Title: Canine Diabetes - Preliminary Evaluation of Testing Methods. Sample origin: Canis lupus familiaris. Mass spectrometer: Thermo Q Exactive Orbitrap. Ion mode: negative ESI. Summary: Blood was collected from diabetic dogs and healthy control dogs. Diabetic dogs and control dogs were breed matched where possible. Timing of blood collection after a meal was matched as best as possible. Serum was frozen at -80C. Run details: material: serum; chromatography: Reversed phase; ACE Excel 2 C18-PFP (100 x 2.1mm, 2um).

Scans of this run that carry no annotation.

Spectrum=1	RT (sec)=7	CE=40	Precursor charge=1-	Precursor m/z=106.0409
# mz, INTENSITY
53.820, 1833
65.014, 2502
65.425, 1895
75.009, 2106
80.378, 1975
106.041, 10000
//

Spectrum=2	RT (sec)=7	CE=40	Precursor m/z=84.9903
# mz, INTENSITY
57.993, 10000
64.058, 911
//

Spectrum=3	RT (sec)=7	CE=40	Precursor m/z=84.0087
# mz, INTENSITY
59.035, 10000
//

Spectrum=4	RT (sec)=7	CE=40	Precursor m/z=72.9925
# mz, INTENSITY
72.009, 798
72.256, 116
72.993, 10000
//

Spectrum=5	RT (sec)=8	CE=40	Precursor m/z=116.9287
# mz, INTENSITY
60.992, 10000
74.024, 679
89.014, 938
99.926, 810
116.929, 3575
//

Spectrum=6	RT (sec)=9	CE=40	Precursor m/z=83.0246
# mz, INTENSITY
68.001, 91
83.025, 10000
//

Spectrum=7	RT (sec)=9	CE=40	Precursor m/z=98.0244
# mz, INTENSITY
78.959, 10000
98.025, 589
//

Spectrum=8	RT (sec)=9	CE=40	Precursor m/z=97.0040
# mz, INTENSITY
78.959, 10000
//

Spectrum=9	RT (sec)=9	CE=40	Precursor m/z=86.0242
# mz, INTENSITY
57.990, 1331
57.993, 10000
80.049, 1503
86.025, 2200
//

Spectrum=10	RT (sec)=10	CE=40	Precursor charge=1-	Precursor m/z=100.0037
# mz, INTENSITY
72.993, 10000
100.004, 917
//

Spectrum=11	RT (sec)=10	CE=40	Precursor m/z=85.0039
# mz, INTENSITY
57.993, 528
85.004, 10000
//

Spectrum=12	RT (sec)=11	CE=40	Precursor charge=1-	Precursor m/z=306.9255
# mz, INTENSITY
90.971, 2810
144.946, 10000
216.930, 1473
//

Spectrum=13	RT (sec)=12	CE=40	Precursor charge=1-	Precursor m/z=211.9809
# mz, INTENSITY
52.362, 1209
72.202, 1228
72.992, 10000
88.988, 2272
99.815, 1318
102.190, 1558
199.440, 1417
//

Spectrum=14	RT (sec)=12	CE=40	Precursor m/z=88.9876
# mz, INTENSITY
60.992, 10000
88.988, 6187
//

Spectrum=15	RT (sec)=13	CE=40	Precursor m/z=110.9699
# mz, INTENSITY
61.852, 2452
65.998, 2849
78.958, 3284
99.508, 2571
110.970, 10000
//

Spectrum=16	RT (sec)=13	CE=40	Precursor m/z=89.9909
# mz, INTENSITY
60.992, 10000
61.996, 433
89.991, 530
//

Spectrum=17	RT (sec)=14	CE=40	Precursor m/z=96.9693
# mz, INTENSITY
78.959, 10000
96.969, 1395
//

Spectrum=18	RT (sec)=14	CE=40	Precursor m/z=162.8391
# mz, INTENSITY
60.992, 323
88.987, 352
92.084, 372
118.993, 2480
162.839, 10000
//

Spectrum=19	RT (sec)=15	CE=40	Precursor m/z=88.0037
# mz, INTENSITY
60.992, 10000
62.041, 463
88.004, 490
//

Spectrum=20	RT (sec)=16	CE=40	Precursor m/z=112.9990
# mz, INTENSITY
68.995, 10000
//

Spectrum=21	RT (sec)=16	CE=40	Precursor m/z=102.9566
# mz, INTENSITY
59.013, 10000
//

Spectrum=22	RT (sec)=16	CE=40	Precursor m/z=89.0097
# mz, INTENSITY
60.992, 10000
//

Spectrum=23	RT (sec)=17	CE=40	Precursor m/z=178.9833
# mz, INTENSITY
60.992, 1968
88.988, 10000
90.998, 1556
96.988, 848
134.968, 2299
134.988, 1935
//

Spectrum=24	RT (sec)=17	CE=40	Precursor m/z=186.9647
# mz, INTENSITY
60.992, 2056
78.959, 415
88.988, 10000
92.084, 855
99.948, 631
142.927, 607
148.140, 417
//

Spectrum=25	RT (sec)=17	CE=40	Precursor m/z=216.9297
# mz, INTENSITY
59.897, 661
88.988, 1116
90.971, 6484
96.891, 696
144.946, 10000
//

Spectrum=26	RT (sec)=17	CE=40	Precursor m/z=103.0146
# mz, INTENSITY
59.013, 10000
//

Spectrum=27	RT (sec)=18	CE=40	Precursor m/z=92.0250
# mz, INTENSITY
65.014, 10000
92.025, 1826
//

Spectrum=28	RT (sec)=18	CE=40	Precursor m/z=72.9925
# mz, INTENSITY
60.247, 116
72.993, 10000
//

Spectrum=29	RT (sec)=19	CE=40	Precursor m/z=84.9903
# mz, INTENSITY
57.993, 10000
//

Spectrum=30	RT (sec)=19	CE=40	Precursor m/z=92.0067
# mz, INTENSITY
65.014, 10000
//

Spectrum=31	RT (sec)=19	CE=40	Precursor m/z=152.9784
# mz, INTENSITY
60.912, 793
64.998, 6011
91.078, 779
98.984, 1790
108.989, 10000
134.960, 824
//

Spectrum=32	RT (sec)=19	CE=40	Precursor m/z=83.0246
# mz, INTENSITY
54.154, 110
83.025, 10000
//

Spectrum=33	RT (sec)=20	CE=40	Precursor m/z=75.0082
# mz, INTENSITY
50.250, 236
59.528, 226
72.981, 195
75.008, 10000
//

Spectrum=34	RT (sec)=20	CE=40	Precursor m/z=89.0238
# mz, INTENSITY
60.992, 10000
//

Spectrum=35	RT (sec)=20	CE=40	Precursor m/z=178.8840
# mz, INTENSITY
60.992, 2372
88.988, 10000
90.998, 1716
96.989, 703
122.960, 600
134.968, 1591
134.989, 1271
150.954, 681
//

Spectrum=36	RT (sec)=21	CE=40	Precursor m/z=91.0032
# mz, INTENSITY
60.992, 7513
61.996, 2902
62.997, 10000
65.014, 3762
72.993, 2918
//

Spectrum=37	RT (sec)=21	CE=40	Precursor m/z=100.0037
# mz, INTENSITY
72.993, 10000
100.004, 1077
//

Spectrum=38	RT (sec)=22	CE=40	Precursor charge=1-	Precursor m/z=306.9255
# mz, INTENSITY
90.971, 2700
144.946, 10000
216.931, 1720
//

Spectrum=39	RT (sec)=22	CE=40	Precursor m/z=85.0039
# mz, INTENSITY
57.993, 539
85.004, 10000
//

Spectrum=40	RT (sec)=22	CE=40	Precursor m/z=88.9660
# mz, INTENSITY
60.992, 10000
//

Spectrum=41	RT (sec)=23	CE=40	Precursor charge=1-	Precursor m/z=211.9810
# mz, INTENSITY
72.993, 10000
154.974, 1913
190.867, 1785
200.807, 1914
//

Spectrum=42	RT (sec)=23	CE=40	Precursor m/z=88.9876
# mz, INTENSITY
60.992, 10000
88.988, 6602
//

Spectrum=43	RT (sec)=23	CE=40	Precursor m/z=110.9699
# mz, INTENSITY
83.542, 6406
92.547, 6089
94.976, 5513
110.970, 10000
//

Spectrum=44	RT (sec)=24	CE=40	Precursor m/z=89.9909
# mz, INTENSITY
60.992, 10000
61.996, 420
89.991, 543
//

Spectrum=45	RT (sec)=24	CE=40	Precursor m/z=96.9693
# mz, INTENSITY
78.959, 10000
96.969, 1703
//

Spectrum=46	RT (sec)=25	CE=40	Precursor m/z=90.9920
# mz, INTENSITY
59.002, 870
60.993, 7100
61.996, 3750
62.997, 10000
65.014, 1478
72.993, 1842
79.046, 919
90.992, 7100
//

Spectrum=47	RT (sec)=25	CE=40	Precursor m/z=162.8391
# mz, INTENSITY
72.993, 410
88.111, 342
100.988, 461
118.993, 2357
162.839, 10000
//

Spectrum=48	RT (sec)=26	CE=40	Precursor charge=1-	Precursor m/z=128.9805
# mz, INTENSITY
60.993, 2080
88.988, 10000
92.085, 1259
100.110, 1137
110.970, 8345
//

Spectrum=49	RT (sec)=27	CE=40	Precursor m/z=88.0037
# mz, INTENSITY
60.704, 511
60.992, 10000
//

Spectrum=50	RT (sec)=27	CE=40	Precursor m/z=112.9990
# mz, INTENSITY
68.995, 10000
//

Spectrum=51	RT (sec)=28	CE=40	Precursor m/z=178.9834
# mz, INTENSITY
60.992, 2301
88.988, 10000
90.998, 1160
96.989, 557
134.968, 1569
134.988, 1208
150.955, 497
//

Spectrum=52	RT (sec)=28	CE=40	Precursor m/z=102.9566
# mz, INTENSITY
59.013, 10000
//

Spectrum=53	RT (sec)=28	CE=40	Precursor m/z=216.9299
# mz, INTENSITY
88.988, 1973
90.971, 9341
92.083, 1209
107.901, 793
144.946, 10000
//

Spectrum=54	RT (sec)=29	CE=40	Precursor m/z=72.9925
# mz, INTENSITY
72.009, 149
72.993, 10000
//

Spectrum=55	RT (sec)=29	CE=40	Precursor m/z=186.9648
# mz, INTENSITY
60.992, 1644
88.988, 10000
132.918, 493
//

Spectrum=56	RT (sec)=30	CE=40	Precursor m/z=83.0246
# mz, INTENSITY
64.490, 126
73.309, 119
78.695, 137
83.025, 10000
//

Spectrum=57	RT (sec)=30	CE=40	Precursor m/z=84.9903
# mz, INTENSITY
57.993, 10000
//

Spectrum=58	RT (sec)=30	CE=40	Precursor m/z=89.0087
# mz, INTENSITY
60.992, 10000
//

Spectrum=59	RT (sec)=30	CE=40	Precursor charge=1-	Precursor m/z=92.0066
# mz, INTENSITY
62.997, 909
65.014, 10000
//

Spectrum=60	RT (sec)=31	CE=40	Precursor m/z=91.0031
# mz, INTENSITY
60.992, 7451
61.996, 4021
62.997, 10000
72.993, 3225
//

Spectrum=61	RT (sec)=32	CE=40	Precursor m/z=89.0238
# mz, INTENSITY
60.992, 10000
//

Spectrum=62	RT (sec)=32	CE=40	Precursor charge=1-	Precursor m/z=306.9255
# mz, INTENSITY
90.971, 2793
144.946, 10000
216.931, 1738
//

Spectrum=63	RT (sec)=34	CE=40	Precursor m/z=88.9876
# mz, INTENSITY
60.992, 10000
88.988, 6582
//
